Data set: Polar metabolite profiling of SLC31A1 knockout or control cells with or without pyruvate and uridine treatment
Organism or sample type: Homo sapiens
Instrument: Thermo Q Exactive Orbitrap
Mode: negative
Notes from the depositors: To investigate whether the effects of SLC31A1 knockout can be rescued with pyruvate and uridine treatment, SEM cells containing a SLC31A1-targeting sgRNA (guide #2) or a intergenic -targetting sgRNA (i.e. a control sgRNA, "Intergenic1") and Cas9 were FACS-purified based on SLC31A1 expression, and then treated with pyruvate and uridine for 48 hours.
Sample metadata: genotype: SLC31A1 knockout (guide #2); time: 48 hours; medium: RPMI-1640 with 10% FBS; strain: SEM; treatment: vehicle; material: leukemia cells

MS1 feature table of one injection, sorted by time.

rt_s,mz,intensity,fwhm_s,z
1136,367.883,8.0e4,21,-
1137,628.774,1.5e5,26,1
1137,750.715,1.1e5,31,1
1137,734.738,8.2e4,26,-
1139,80.965,5.6e5,48,-
1139,111.009,3.9e5,44,-
1139,105.019,3.1e5,51,-
1139,440.861,1.7e5,28,-
1139,408.855,1.6e5,27,-
1139,375.869,1.2e5,26,1
1139,506.832,1.0e5,26,-
1140,347.886,8.2e4,20,-
1141,355.873,1.6e5,26,-
1141,562.801,1.1e5,33,-
1142,112.988,8.4e4,25,-
1145,91.022,3.0e5,136,-
1162,135.030,1.2e6,56,-
1162,275.013,2.5e5,3,-
1162,362.993,1.9e5,5,-
1162,364.991,1.7e5,3,1
1170,117.019,3.0e5,5,-
1170,91.022,2.8e5,19,-
1172,99.009,3.4e5,16,-
1173,105.019,3.1e5,16,-
1175,117.019,3.1e5,13,-
1178,275.013,8.7e4,3,-
1181,111.009,3.6e5,28,-
1181,112.988,7.6e4,6,-
1183,121.030,2.3e5,20,-
1189,117.019,3.2e5,8,-
1189,91.022,2.7e5,9,1
1189,112.988,8.4e4,5,-
1191,105.019,3.1e5,11,1
1194,99.009,3.7e5,9,-
1195,111.009,3.6e5,11,-
